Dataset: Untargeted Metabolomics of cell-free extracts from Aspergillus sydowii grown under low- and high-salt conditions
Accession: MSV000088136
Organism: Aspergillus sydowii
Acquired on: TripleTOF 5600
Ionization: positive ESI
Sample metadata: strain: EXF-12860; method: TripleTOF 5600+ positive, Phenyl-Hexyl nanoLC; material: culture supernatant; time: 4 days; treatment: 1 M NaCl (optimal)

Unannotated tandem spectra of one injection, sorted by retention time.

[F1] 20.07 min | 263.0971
- ++++, >50%: 139.038 245.148 245.163
- +++, 15-50%: 105.035 121.033 217.106 217.165 222.161 245.193
- ++, 4-15%: 248.078

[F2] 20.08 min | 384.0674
- ++++, >50%: 220.087 264.025 292.013 310.035
- +++, 15-50%: 178.075 266.034 292.027 294.033 299.034 338.023

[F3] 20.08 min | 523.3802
- ++++, >50%: 57.035 99.080 157.123
- +++, 15-50%: 59.051 115.077 215.162 261.083 285.141 285.188
- ++, 4-15%: 441.791

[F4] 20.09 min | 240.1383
- ++++, >50%: 161.059 162.063 222.100
- +++, 15-50%: 194.104
- ++, 4-15%: 105.033 106.036 133.065 134.068 144.052 204.088

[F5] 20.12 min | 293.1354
- ++++, >50%: 293.136
- +++, 15-50%: 247.078
- ++, 4-15%: 247.173 275.200
- +, <4%: 155.015 203.107 221.116 245.168 275.104 275.164

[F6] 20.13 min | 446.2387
- ++++, >50%: 446.237
- +++, 15-50%: 232.118 256.152 288.181 342.017
- ++, 4-15%: 124.112 159.064 341.021 430.097
- +, <4%: 100.076

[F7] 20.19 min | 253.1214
- ++++, >50%: 105.035 197.115
- +++, 15-50%: 131.084 207.112 217.105 217.200 235.114 235.174 235.201
- ++, 4-15%: 141.052

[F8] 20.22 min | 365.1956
- ++++, >50%: 365.192
- +++, 15-50%: 129.054
- ++, 4-15%: 177.126 193.157 195.138 219.145
- +, <4%: 139.080 149.131 167.143 319.232

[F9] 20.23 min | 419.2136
- ++++, >50%: 60.057
- ++, 4-15%: 60.082 71.084 113.059 140.124 149.018 170.124 262.007
- +, <4%: 337.106 401.265

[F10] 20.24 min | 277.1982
- ++++, >50%: 217.140
- +++, 15-50%: 117.073 219.157
- ++, 4-15%: 135.056 159.116 241.188
- +, <4%: 75.027 135.118 167.111 259.207

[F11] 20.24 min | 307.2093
- ++++, >50%: 217.140 219.157 265.196 307.210
- +++, 15-50%: 245.173 247.189
- ++, 4-15%: 149.082 237.169
- +, <4%: 91.053 159.118

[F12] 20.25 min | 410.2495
- ++++, >50%: 365.193
- ++, 4-15%: 129.055 237.139 284.180 309.183 369.158 392.212 392.295 393.257 410.247

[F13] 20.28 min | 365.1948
- ++++, >50%: 365.192
- +++, 15-50%: 129.055 195.141
- ++, 4-15%: 137.097 149.127 177.124 219.143 237.147 293.127
- +, <4%: 293.154

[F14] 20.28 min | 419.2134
- ++++, >50%: 60.057
- +++, 15-50%: 122.115 149.018 359.199
- ++, 4-15%: 105.075 135.078 317.055 317.071 331.162

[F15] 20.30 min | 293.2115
- ++++, >50%: 293.208
- +++, 15-50%: 275.200
- ++, 4-15%: 151.111 163.112 217.155 219.104 223.132 247.170 247.205
- +, <4%: 205.075

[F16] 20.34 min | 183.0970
- ++++, >50%: 105.034 141.957 155.045
- +++, 15-50%: 97.970 98.983 127.015 137.962 138.971 141.934 155.067

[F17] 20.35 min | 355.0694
- ++++, >50%: 355.070
- +++, 15-50%: 266.998
- ++, 4-15%: 73.047 215.085 281.062 299.145 337.262
- +, <4%: 225.063 239.088 297.136

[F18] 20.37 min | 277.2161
- ++++, >50%: 217.140 277.212
- +++, 15-50%: 117.072 219.155
- ++, 4-15%: 75.026 91.058 235.171 259.205
- +, <4%: 159.115 231.174

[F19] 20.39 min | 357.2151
- ++++, >50%: 357.215
- +++, 15-50%: 198.126 212.142 311.207
- ++, 4-15%: 268.998 341.016
- +, <4%: 195.135 299.151 339.192 339.242

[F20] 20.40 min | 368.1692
- ++++, >50%: 321.168 368.173
- ++, 4-15%: 280.136
- +, <4%: 60.060 197.046 280.185 312.035 315.202 323.169 350.240

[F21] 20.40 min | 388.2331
- ++++, >50%: 355.083
- +++, 15-50%: 266.992 371.094 371.113
- ++, 4-15%: 267.012 370.246

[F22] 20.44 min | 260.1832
- ++++, >50%: 217.141 219.157
- +++, 15-50%: 260.182
- +, <4%: 91.054 149.077 237.165

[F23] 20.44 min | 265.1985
- ++++, >50%: 217.140 219.156
- +++, 15-50%: 245.171 247.184 265.200
- +, <4%: 91.054 119.085 237.172

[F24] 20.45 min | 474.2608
- ++++, >50%: 60.057
- ++, 4-15%: 324.139 343.098 456.195

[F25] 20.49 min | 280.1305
- ++++, >50%: 149.024 150.026 280.129
- +++, 15-50%: 234.017 239.163
- ++, 4-15%: 158.975 160.987 188.988 206.096 262.205

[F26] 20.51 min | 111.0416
- ++++, >50%: 111.042
- +++, 15-50%: 69.071
- ++, 4-15%: 55.057 83.997
- +, <4%: 55.060 69.993 93.076

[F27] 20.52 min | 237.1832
- ++++, >50%: 217.140 219.158
- +, <4%: 91.055 135.063 149.079 175.148 187.094 201.161

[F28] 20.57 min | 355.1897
- ++++, >50%: 266.998
- +++, 15-50%: 119.085 135.080 185.095 207.102 297.207
- ++, 4-15%: 73.049 157.101 161.098 285.003

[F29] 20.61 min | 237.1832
- ++++, >50%: 217.141 219.157
- +, <4%: 91.054 149.076 175.150 201.163

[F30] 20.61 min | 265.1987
- ++++, >50%: 217.140 219.157
- +++, 15-50%: 245.173 247.186 265.199
- +, <4%: 91.054 135.063 237.168

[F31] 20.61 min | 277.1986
- ++++, >50%: 217.141
- +++, 15-50%: 117.073 219.159
- ++, 4-15%: 75.027 91.056 156.136 257.218 259.174 259.219
- +, <4%: 156.143

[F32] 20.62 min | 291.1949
- ++++, >50%: 291.192
- +++, 15-50%: 249.184
- ++, 4-15%: 258.869
- +, <4%: 207.032 245.207 254.866 254.880 272.868 273.189 273.216

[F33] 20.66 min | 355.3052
- ++++, >50%: 267.000
- +++, 15-50%: 60.057
- ++, 4-15%: 73.048 281.059 297.212 319.265 327.210 337.182 337.277 339.042

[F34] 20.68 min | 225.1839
- ++++, >50%: 123.003 138.965 151.040 165.065 183.962 189.167 197.186 209.028
- +++, 15-50%: 179.068 182.961

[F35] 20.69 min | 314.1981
- ++++, >50%: 314.199
- +++, 15-50%: 182.153
- ++, 4-15%: 112.114 123.117 126.089 254.865 258.863 268.214 272.888 296.230

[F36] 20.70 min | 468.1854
- ++++, >50%: 299.073 421.183 468.182
- ++, 4-15%: 423.165
- +, <4%: 310.121

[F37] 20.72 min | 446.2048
- ++++, >50%: 342.020
- +++, 15-50%: 341.017 430.089
- ++, 4-15%: 325.990
- +, <4%: 73.049 147.063 148.067 159.066 207.030 208.031

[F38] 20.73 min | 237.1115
- ++++, >50%: 217.141 219.157
- ++, 4-15%: 237.111
- +, <4%: 57.073 91.055 125.059 149.080

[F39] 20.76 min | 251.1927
- ++++, >50%: 139.038 163.103 251.194
- +++, 15-50%: 121.029 149.022 161.095 162.099 177.055 217.138 233.137

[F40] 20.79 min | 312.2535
- ++++, >50%: 60.058 267.177 277.222 295.197
- +++, 15-50%: 211.108 249.183 249.198 271.254 294.229 294.246

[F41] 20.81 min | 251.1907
- ++++, >50%: 139.038 163.102 251.193
- +++, 15-50%: 121.029 149.021 161.097 162.099 178.125
- ++, 4-15%: 195.065 233.133

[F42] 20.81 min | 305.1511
- ++++, >50%: 217.062 287.202
- +++, 15-50%: 189.125 217.147 247.080
- ++, 4-15%: 201.084 207.162 245.179 259.211 287.251

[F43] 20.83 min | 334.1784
- ++++, >50%: 253.196 271.206
- +++, 15-50%: 334.182
- ++, 4-15%: 136.052 299.200
- +, <4%: 124.112 173.060 225.169 317.205

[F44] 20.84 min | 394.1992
- ++++, >50%: 394.200
- +++, 15-50%: 136.052 300.179
- ++, 4-15%: 159.065 218.129 343.026 377.262
- +, <4%: 216.060 292.093 376.256

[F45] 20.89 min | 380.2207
- ++++, >50%: 339.193
- ++, 4-15%: 333.165 339.178

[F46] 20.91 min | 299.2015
- ++++, >50%: 283.050
- +++, 15-50%: 253.193 281.047
- ++, 4-15%: 186.999 211.145 243.111 253.214 257.246 267.016 271.204

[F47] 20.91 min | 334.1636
- ++++, >50%: 253.193 271.205
- +++, 15-50%: 334.167
- ++, 4-15%: 171.123 173.057 225.169 293.110 299.195 317.216
- +, <4%: 155.083

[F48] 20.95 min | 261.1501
- ++++, >50%: 218.142 220.158
- +++, 15-50%: 217.143
- ++, 4-15%: 105.035 145.063 173.014 219.158 238.176
- +, <4%: 215.141 243.136

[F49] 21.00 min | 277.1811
- ++++, >50%: 217.140 221.117 277.180
- +++, 15-50%: 117.073 219.157
- ++, 4-15%: 75.031 135.064 165.053 215.126
- +, <4%: 91.059

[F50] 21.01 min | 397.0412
- ++++, >50%: 339.192 351.172
- +++, 15-50%: 212.151 309.177 309.195 309.216 318.074 323.161 379.176 379.233

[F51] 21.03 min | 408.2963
- ++++, >50%: 113.061 247.161
- +++, 15-50%: 131.065 189.119 367.158 391.266
- ++, 4-15%: 73.032

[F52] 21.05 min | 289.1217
- ++++, >50%: 201.089 289.121
- ++, 4-15%: 259.131 261.132 271.201 271.236
- +, <4%: 89.062 123.115 171.144 253.149

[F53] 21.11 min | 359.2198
- ++++, >50%: 359.222
- +++, 15-50%: 271.262 323.018
- ++, 4-15%: 229.214 301.139 313.175 318.110 343.011
- +, <4%: 313.189 341.221

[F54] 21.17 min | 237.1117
- ++++, >50%: 217.141 219.157
- +, <4%: 91.055 135.064 149.081

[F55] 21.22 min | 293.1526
- ++++, >50%: 237.111 293.152
- ++, 4-15%: 149.024 191.106 209.118 217.134 219.101 275.220
- +, <4%: 221.193 275.206

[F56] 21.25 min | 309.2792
- ++++, >50%: 221.154
- +++, 15-50%: 151.072 219.140 219.154 247.172 253.138 267.189 267.212
- ++, 4-15%: 203.151 291.195

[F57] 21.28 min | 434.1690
- ++++, >50%: 414.071
- +++, 15-50%: 223.065 281.056 297.079 302.113 346.209
- ++, 4-15%: 261.123 289.054 416.286 416.322

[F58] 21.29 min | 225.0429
- ++++, >50%: 123.003 209.036
- +++, 15-50%: 155.076 183.096 183.966
- ++, 4-15%: 151.038 182.962 183.107 197.096 209.018

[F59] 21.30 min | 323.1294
- ++++, >50%: 277.086
- +++, 15-50%: 193.065
- ++, 4-15%: 233.060 235.166 242.126 255.173 259.074 267.146 323.126
- +, <4%: 246.162

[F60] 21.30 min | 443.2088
- ++++, >50%: 119.085
- +++, 15-50%: 428.016
- ++, 4-15%: 105.067 278.957 309.160 355.192 410.976 411.951 425.286 427.007
